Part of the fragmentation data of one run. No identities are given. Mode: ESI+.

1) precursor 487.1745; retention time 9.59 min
mz | rel_int [%]
----- | -----
123.0438 | 100
131.0490 | 13
147.0439 | 24
149.0597 | 12
161.0595 | 40
173.0597 | 17
197.0594 | 14
211.0754 | 27
223.0757 | 17
225.0912 | 24
237.0913 | 22
254.0574 | 14
265.0861 | 23
278.0580 | 18
301.0867 | 13
319.0974 | 21
343.0970 | 13
344.1050 | 12

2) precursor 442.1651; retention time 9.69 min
mz | rel_int [%]
----- | -----
123.0440 | 15
147.0807 | 23
161.0597 | 32
201.0546 | 22
225.0549 | 23
226.0630 | 43
237.0549 | 16
241.0501 | 17
242.0576 | 22
245.0448 | 100
249.0904 | 16
253.0499 | 21
254.0574 | 56
255.0642 | 19
268.0987 | 30
357.1118 | 17
362.0793 | 24
403.1190 | 18

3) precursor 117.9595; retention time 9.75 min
mz | rel_int [%]
----- | -----
58.0649 | 100
59.0727 | 62

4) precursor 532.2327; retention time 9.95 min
mz | rel_int [%]
----- | -----
85.0645 | 11
161.0598 | 22
208.0765 | 9
210.0923 | 8
222.0920 | 29
237.0909 | 20
250.0874 | 10
254.1174 | 9
267.0959 | 9
328.0976 | 24
342.1129 | 13
343.1209 | 100
344.1293 | 49
371.1171 | 8
384.1605 | 9
388.1555 | 11
389.1634 | 50
445.1508 | 11

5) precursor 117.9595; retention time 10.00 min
mz | rel_int [%]
----- | -----
58.0649 | 100
59.0728 | 66
95.0489 | 3

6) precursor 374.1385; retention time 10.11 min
mz | rel_int [%]
----- | -----
123.0440 | 20
131.0490 | 9
137.0233 | 12
146.0599 | 7
147.0438 | 15
149.0601 | 7
174.0909 | 6
223.0626 | 9
223.0998 | 6
270.1483 | 9
286.1462 | 6
290.0826 | 9
300.1607 | 7
301.8202 | 6
305.1056 | 9
315.1840 | 8
333.0996 | 100
374.1396 | 30

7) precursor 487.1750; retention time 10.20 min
mz | rel_int [%]
----- | -----
123.0437 | 16
131.0488 | 10
147.0437 | 20
148.0515 | 9
149.0592 | 11
161.0594 | 7
213.0912 | 5
237.0911 | 12
247.0751 | 6
249.0912 | 11
265.0859 | 100
269.0806 | 6
277.0860 | 13
279.0664 | 5
293.0812 | 22
294.0893 | 5
295.0966 | 14
372.0993 | 5

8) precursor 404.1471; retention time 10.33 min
mz | rel_int [%]
----- | -----
85.0645 | 100
149.0592 | 6
274.0486 | 47
291.3109 | 5
319.0816 | 25
332.0886 | 27
360.0863 | 7

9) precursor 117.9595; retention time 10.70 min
mz | rel_int [%]
----- | -----
58.0649 | 100
59.0728 | 62
95.0489 | 3

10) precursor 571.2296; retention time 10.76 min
mz | rel_int [%]
----- | -----
99.0086 | 5
186.0651 | 100
307.0584 | 16
327.2665 | 5
366.1084 | 45
367.1154 | 11
372.0996 | 5
407.1476 | 7
520.7341 | 5

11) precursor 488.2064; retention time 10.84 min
mz | rel_int [%]
----- | -----
123.0445 | 12
145.0655 | 8
147.0448 | 18
148.0523 | 14
161.0604 | 9
199.0400 | 7
224.1091 | 13
237.0922 | 9
238.0970 | 10
245.0824 | 22
254.0842 | 9
255.0913 | 28
265.0871 | 10
329.1453 | 7
355.1229 | 25
383.1183 | 20
401.1295 | 100
447.1716 | 42

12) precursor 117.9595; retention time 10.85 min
mz | rel_int [%]
----- | -----
58.0649 | 100
59.0727 | 64
95.0488 | 3

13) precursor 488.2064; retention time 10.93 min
mz | rel_int [%]
----- | -----
147.0439 | 7
199.0388 | 7
224.1071 | 4
245.0810 | 3
254.0815 | 9
255.0889 | 23
265.0856 | 3
329.1408 | 3
355.1201 | 15
383.1154 | 17
401.1258 | 100

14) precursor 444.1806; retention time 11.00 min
mz | rel_int [%]
----- | -----
123.0436 | 9
161.0592 | 20
162.0629 | 10
175.0389 | 11
201.0543 | 34
220.0837 | 8
224.1071 | 8
254.0527 | 9
267.0993 | 6
344.0915 | 31
356.1293 | 9
357.1359 | 12
362.1019 | 20
384.1257 | 9
385.0959 | 12
398.1028 | 10
400.1183 | 22
403.1416 | 100

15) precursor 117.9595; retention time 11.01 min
mz | rel_int [%]
----- | -----
58.0650 | 100
59.0728 | 62

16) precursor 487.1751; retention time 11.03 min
mz | rel_int [%]
----- | -----
123.0440 | 42
147.0440 | 86
148.0519 | 32
161.0597 | 20
165.0549 | 16
219.0809 | 23
221.0964 | 16
237.0914 | 51
238.0630 | 17
247.0751 | 17
249.0917 | 28
251.0694 | 16
254.0578 | 37
265.0863 | 100
277.0861 | 25
293.0813 | 27
295.0969 | 31
400.0965 | 20

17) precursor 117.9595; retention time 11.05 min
mz | rel_int [%]
----- | -----
58.0650 | 100
59.0728 | 62

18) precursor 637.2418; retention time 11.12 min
mz | rel_int [%]
----- | -----
103.0539 | 4
123.0438 | 10
131.0489 | 17
148.0519 | 3
149.0595 | 18
161.0593 | 6
295.0971 | 4
375.0868 | 100
384.1002 | 3
401.1018 | 6
402.1107 | 41
415.1185 | 33
550.1632 | 4

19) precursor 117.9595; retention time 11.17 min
mz | rel_int [%]
----- | -----
58.0649 | 100
59.0727 | 64

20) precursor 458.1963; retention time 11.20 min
mz | rel_int [%]
----- | -----
161.0607 | 33
173.0848 | 84
175.0765 | 28
200.1086 | 32
230.0959 | 40
238.0883 | 39
242.0834 | 39
253.1119 | 100
256.0989 | 79
267.0915 | 38
268.0990 | 66
318.1147 | 43
358.1471 | 46
372.1624 | 57
374.1421 | 57
388.1585 | 92
402.1378 | 50
417.1615 | 67

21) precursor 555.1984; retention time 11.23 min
mz | rel_int [%]
----- | -----
189.0528 | 9
215.0683 | 26
238.0234 | 11
259.0947 | 100
264.0401 | 17
267.0256 | 15
276.0381 | 9
277.0479 | 13
321.0742 | 11
339.0322 | 13
422.0768 | 18
427.1162 | 16
455.1118 | 45
468.1200 | 27
469.1250 | 13
485.1208 | 32
514.1609 | 73
555.2002 | 16

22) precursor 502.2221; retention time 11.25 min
mz | rel_int [%]
----- | -----
131.0496 | 5
161.0605 | 12
252.1057 | 6
268.0970 | 6
323.1521 | 9
338.1417 | 6
400.1214 | 8
415.1450 | 25
487.2034 | 6
502.2261 | 100

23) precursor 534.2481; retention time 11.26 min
mz | rel_int [%]
----- | -----
147.0440 | 12
161.0595 | 28
175.0389 | 11
187.0755 | 15
197.0594 | 8
201.0908 | 100
213.0912 | 19
219.0807 | 15
227.0706 | 14
237.0914 | 29
238.0992 | 14
239.1066 | 9
256.0732 | 25
265.0863 | 17
266.0939 | 9
267.1017 | 13
333.1128 | 9
345.1127 | 22

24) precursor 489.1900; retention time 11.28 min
mz | rel_int [%]
----- | -----
103.0546 | 19
123.0446 | 100
131.0499 | 61
145.0658 | 18
147.0449 | 35
149.0606 | 48
161.0606 | 63
201.0924 | 37
211.0767 | 16
213.0926 | 16
229.0516 | 27
237.0925 | 31
249.0931 | 19
254.0594 | 44
265.0877 | 17
267.1019 | 16
277.0877 | 24
295.0981 | 22

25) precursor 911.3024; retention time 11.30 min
mz | rel_int [%]
----- | -----
169.0631 | 9
171.0429 | 28
185.8209 | 4
251.0336 | 8
252.0414 | 28
265.0482 | 5
266.0569 | 25
278.0577 | 9
279.0292 | 10
280.0365 | 12
329.1177 | 47
370.1184 | 6
397.1074 | 10
398.1168 | 27
425.1037 | 5
426.1114 | 24
467.1505 | 100

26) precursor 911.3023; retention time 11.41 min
mz | rel_int [%]
----- | -----
169.0624 | 11
171.0417 | 26
185.8278 | 8
252.0400 | 34
266.0556 | 23
280.0327 | 13
329.1146 | 63
397.1067 | 14
398.1131 | 40
426.1079 | 43
467.1461 | 100
535.0534 | 9

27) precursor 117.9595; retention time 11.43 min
mz | rel_int [%]
----- | -----
58.0653 | 100
59.0732 | 66

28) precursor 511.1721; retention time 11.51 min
mz | rel_int [%]
----- | -----
171.0413 | 15
264.0385 | 18
266.0186 | 13
266.0511 | 4
276.0379 | 5
396.0963 | 18
424.0915 | 100

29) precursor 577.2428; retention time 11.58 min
mz | rel_int [%]
----- | -----
145.0644 | 47
147.0437 | 45
159.0436 | 41
161.0593 | 40
187.0387 | 55
207.0802 | 44
211.0752 | 100
223.0755 | 59
235.0755 | 39
237.0908 | 40
251.0702 | 66
253.0856 | 35
263.0699 | 34
265.0858 | 38
279.0655 | 37
281.0810 | 40
343.0960 | 35
387.1232 | 70

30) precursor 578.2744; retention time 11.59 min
mz | rel_int [%]
----- | -----
161.0596 | 45
187.0392 | 22
189.0545 | 23
199.0751 | 21
201.0910 | 19
209.0962 | 21
211.0755 | 18
213.0912 | 54
217.0500 | 31
225.0913 | 45
237.0914 | 19
253.0861 | 68
265.0862 | 20
266.0933 | 22
293.0814 | 19
343.0969 | 100
344.1039 | 18
372.0996 | 32

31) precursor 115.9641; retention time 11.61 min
mz | rel_int [%]
----- | -----
58.0649 | 100
59.0727 | 63
95.0488 | 4

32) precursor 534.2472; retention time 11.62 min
mz | rel_int [%]
----- | -----
161.0595 | 71
162.0629 | 25
187.0388 | 26
189.0544 | 27
201.0907 | 48
209.0959 | 30
210.0992 | 22
213.0907 | 69
214.0945 | 54
217.0495 | 30
225.0908 | 50
226.0944 | 39
253.0855 | 48
254.0891 | 45
343.0954 | 37
344.0992 | 100
345.1082 | 29
373.1018 | 34

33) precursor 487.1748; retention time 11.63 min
mz | rel_int [%]
----- | -----
121.0281 | 18
123.0438 | 17
145.0645 | 18
147.0439 | 35
161.0595 | 59
184.0518 | 22
209.0961 | 40
211.0751 | 15
213.0911 | 38
225.0912 | 100
237.0909 | 25
251.0705 | 15
253.0860 | 44
265.0862 | 38
269.0449 | 15
269.0811 | 36
293.0814 | 44
343.0972 | 18

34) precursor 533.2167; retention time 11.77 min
mz | rel_int [%]
----- | -----
85.0650 | 100
86.0685 | 19
123.0444 | 16
131.0500 | 5
147.0448 | 11
148.0501 | 5
149.0596 | 5
185.0599 | 4
199.9226 | 5
254.0556 | 7
265.0864 | 7
266.0922 | 8
401.0954 | 6
460.1824 | 5

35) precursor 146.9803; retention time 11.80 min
mz | rel_int [%]
----- | -----
64.9270 | 100
79.0540 | 4
91.0540 | 15
105.9535 | 13
119.0490 | 3
123.9641 | 6

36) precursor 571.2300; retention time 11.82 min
mz | rel_int [%]
----- | -----
77.8820 | 5
89.0599 | 7
131.0495 | 6
188.0456 | 15
189.0534 | 100
201.0535 | 26
215.0696 | 29
237.1140 | 7
259.0958 | 41
311.1300 | 13
312.1315 | 10
313.1359 | 12
334.1165 | 8
405.1725 | 8

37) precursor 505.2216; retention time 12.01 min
mz | rel_int [%]
----- | -----
123.0446 | 100
131.0500 | 22
147.0449 | 28
149.0607 | 45
151.0762 | 26
161.0605 | 31
177.0559 | 31
187.0767 | 41
225.0928 | 24
263.0724 | 85
267.1038 | 28
269.0831 | 24
277.0880 | 24
295.0992 | 75
297.1148 | 54
310.1227 | 86
311.1308 | 42
435.1483 | 22

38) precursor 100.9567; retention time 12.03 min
mz | rel_int [%]
----- | -----
55.0540 | 5
58.0286 | 3
59.0602 | 100
60.0442 | 22

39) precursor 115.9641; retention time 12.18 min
mz | rel_int [%]
----- | -----
58.0653 | 100
59.0731 | 64
95.0495 | 3

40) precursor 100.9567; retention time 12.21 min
mz | rel_int [%]
----- | -----
59.0320 | 5
59.0601 | 100
60.0441 | 27

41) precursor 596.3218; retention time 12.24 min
mz | rel_int [%]
----- | -----
103.0542 | 4
121.0652 | 6
123.0439 | 11
131.0385 | 4
131.0492 | 13
147.0441 | 10
148.0528 | 6
149.0599 | 17
150.9092 | 3
161.0595 | 11
185.0605 | 5
193.9636 | 4
293.0816 | 6
295.0958 | 7
297.1144 | 4
310.1197 | 10
311.1285 | 100
325.1438 | 35

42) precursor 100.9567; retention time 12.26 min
mz | rel_int [%]
----- | -----
55.0540 | 3
59.0320 | 3
59.0602 | 100
60.0442 | 23

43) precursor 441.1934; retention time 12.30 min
mz | rel_int [%]
----- | -----
77.9136 | 4
123.0443 | 4
147.0446 | 5
199.0402 | 5
199.0759 | 5
316.0977 | 7
354.1117 | 9
383.1523 | 12
385.1711 | 5
398.1763 | 52
426.1693 | 6
441.1945 | 100

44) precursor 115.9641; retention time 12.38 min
mz | rel_int [%]
----- | -----
58.0653 | 100
59.0731 | 63
95.0495 | 4

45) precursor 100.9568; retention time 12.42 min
mz | rel_int [%]
----- | -----
59.0602 | 100
60.0442 | 19

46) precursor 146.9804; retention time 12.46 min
mz | rel_int [%]
----- | -----
64.9271 | 100
79.0540 | 3
91.0540 | 6
105.9537 | 12
123.9642 | 7

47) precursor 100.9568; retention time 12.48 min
mz | rel_int [%]
----- | -----
58.0285 | 3
59.0603 | 100
60.0443 | 21

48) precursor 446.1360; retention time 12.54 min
mz | rel_int [%]
----- | -----
131.0496 | 9
213.0560 | 10
237.0542 | 7
241.0518 | 19
253.0520 | 33
254.0592 | 13
257.0448 | 13
269.0469 | 100
270.0544 | 56
285.0417 | 12
345.1118 | 7
373.1128 | 12
388.0958 | 8
389.1089 | 7
390.0765 | 7
401.1072 | 22
402.1129 | 21
446.1374 | 19

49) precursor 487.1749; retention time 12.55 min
mz | rel_int [%]
----- | -----
85.0643 | 7
131.0488 | 5
147.0432 | 5
148.0513 | 4
237.0549 | 5
241.0499 | 5
253.0492 | 13
254.0568 | 5
269.0442 | 49
270.0519 | 18
285.0396 | 7
373.0667 | 5
373.1076 | 13
383.0915 | 8
401.1015 | 32
402.1097 | 25
419.1125 | 9
446.1352 | 100

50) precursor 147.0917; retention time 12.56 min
mz | rel_int [%]
----- | -----
64.9270 | 100
79.0540 | 3
91.0540 | 4
105.9536 | 13
123.9642 | 7
147.0916 | 11

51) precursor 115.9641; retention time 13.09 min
mz | rel_int [%]
----- | -----
58.0650 | 100
59.0728 | 62
76.9329 | 3
95.0491 | 4

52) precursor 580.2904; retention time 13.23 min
mz | rel_int [%]
----- | -----
149.0604 | 9
161.0606 | 41
185.0970 | 8
187.0760 | 8
201.0922 | 42
203.1068 | 9
221.0982 | 15
225.0929 | 25
237.0918 | 9
239.1087 | 21
249.0928 | 17
250.1007 | 8
265.0879 | 13
266.0949 | 7
267.1037 | 50
295.0987 | 6
323.1305 | 100
341.1389 | 9

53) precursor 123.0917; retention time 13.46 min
mz | rel_int [%]
----- | -----
53.0384 | 7
55.0541 | 17
56.9646 | 12
58.9976 | 3
65.0383 | 6
67.0540 | 32
79.0539 | 34
80.0494 | 5
80.0573 | 5
81.0696 | 84
82.0648 | 27
95.0489 | 6
95.0852 | 4
123.0914 | 100

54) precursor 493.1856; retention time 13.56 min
mz | rel_int [%]
----- | -----
83.8862 | 4
94.9523 | 4
95.0494 | 4
105.0699 | 5
137.0607 | 10
161.0608 | 32
165.0558 | 100
189.0528 | 4
193.0873 | 46
197.8808 | 4
217.0875 | 6
255.0666 | 9
308.1140 | 5
317.1397 | 15
364.1760 | 6

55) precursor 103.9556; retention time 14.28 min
mz | rel_int [%]
----- | -----
58.0650 | 35
60.0806 | 49
62.9288 | 100
100.1085 | 5

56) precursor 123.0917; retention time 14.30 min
mz | rel_int [%]
----- | -----
53.0388 | 3
55.0544 | 6
56.9649 | 3
58.9980 | 2
65.0387 | 2
67.0419 | 5
67.0545 | 5
79.0545 | 6
80.0498 | 4
80.0578 | 5
81.0702 | 10
82.0139 | 1
82.0654 | 31
108.0688 | 1
108.0766 | 2
123.0922 | 100

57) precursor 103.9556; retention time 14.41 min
mz | rel_int [%]
----- | -----
58.0650 | 44
60.0806 | 57
62.9288 | 100

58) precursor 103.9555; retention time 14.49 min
mz | rel_int [%]
----- | -----
58.0650 | 46
60.0806 | 68
62.9288 | 100

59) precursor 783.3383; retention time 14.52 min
mz | rel_int [%]
----- | -----
149.0603 | 5
184.0737 | 9
475.2123 | 8
499.2183 | 5
547.2687 | 22
575.2664 | 93
587.2654 | 16
603.2603 | 6
607.2906 | 27
615.2618 | 6
623.2599 | 6
635.2870 | 59
647.2866 | 22
695.3179 | 14
709.3082 | 5
723.3181 | 100
755.3439 | 10
783.3397 | 36

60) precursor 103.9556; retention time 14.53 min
mz | rel_int [%]
----- | -----
58.0653 | 41
60.0810 | 58
62.9293 | 100

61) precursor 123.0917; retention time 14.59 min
mz | rel_int [%]
----- | -----
53.0386 | 2
55.0542 | 7
56.9648 | 1
58.9976 | 1
65.0386 | 3
67.0415 | 5
67.0541 | 5
79.0541 | 8
80.0494 | 3
80.0575 | 6
81.0575 | 1
81.0698 | 8
82.0650 | 31
95.0491 | 2
95.0852 | 1
108.0681 | 2
108.0759 | 2
123.0916 | 100

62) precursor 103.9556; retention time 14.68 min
mz | rel_int [%]
----- | -----
55.0245 | 5
58.0649 | 31
60.0806 | 64
62.9288 | 100

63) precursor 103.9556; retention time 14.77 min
mz | rel_int [%]
----- | -----
54.8907 | 4
58.0650 | 27
60.0806 | 67
62.9288 | 100

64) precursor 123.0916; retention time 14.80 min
mz | rel_int [%]
----- | -----
53.0385 | 1
54.0417 | 1
55.0540 | 6
65.0383 | 2
67.0414 | 5
67.0540 | 5
79.0539 | 6
80.0491 | 3
80.0573 | 5
81.0695 | 8
82.0648 | 33
95.0489 | 2
108.0677 | 2
108.0759 | 2
123.0914 | 100

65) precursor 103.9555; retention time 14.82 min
mz | rel_int [%]
----- | -----
58.0649 | 51
60.0806 | 87
62.9288 | 100

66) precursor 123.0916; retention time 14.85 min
mz | rel_int [%]
----- | -----
53.0384 | 2
55.0541 | 6
65.0383 | 2
67.0414 | 6
67.0539 | 4
79.0540 | 5
80.0492 | 3
80.0573 | 6
81.0696 | 7
82.0648 | 32
95.0492 | 1
108.0678 | 2
108.0762 | 2
123.0914 | 100

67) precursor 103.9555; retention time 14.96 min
mz | rel_int [%]
----- | -----
58.0650 | 37
60.0806 | 78
62.9288 | 100

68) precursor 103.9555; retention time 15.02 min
mz | rel_int [%]
----- | -----
58.0649 | 44
60.0806 | 99
62.9288 | 100

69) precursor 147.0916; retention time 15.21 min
mz | rel_int [%]
----- | -----
64.9270 | 100
105.9536 | 13
123.9642 | 6
147.0917 | 10

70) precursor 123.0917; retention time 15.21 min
mz | rel_int [%]
----- | -----
53.0385 | 2
54.0420 | 1
55.0541 | 7
65.0383 | 2
67.0415 | 5
67.0541 | 4
79.0540 | 6
80.0491 | 4
80.0574 | 5
81.0696 | 6
82.0649 | 33
95.0488 | 1
95.0855 | 1
108.0680 | 3
108.0763 | 2
123.0915 | 100

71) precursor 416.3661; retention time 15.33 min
mz | rel_int [%]
----- | -----
150.0675 | 26
151.0753 | 100
152.0830 | 10
164.0832 | 4
191.1066 | 24
416.3643 | 4

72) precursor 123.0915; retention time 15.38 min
mz | rel_int [%]
----- | -----
53.0384 | 2
54.0336 | 1
55.0541 | 6
65.0384 | 2
67.0414 | 5
67.0540 | 4
79.0540 | 5
80.0492 | 3
80.0573 | 5
81.0696 | 6
82.0649 | 33
108.0680 | 3
108.0762 | 2
123.0914 | 100

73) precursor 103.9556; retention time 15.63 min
mz | rel_int [%]
----- | -----
56.0494 | 7
58.0649 | 41
60.0806 | 100
62.9288 | 81

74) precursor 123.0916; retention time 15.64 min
mz | rel_int [%]
----- | -----
53.0388 | 2
55.0544 | 5
65.0387 | 2
67.0419 | 4
67.0544 | 3
79.0544 | 4
80.0497 | 3
80.0579 | 6
81.0701 | 5
82.0654 | 31
107.0689 | 1
108.0687 | 3
108.0769 | 2
123.0922 | 100

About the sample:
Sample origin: Piper
Mass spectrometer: Orbitrap ID-X
Preparation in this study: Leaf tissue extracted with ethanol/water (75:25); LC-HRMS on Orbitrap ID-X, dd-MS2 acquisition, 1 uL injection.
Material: leaf
Method: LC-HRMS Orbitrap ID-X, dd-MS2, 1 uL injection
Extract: ethanol/water 75:25
Project: Piper Plants LC-HRMS Screening
Repository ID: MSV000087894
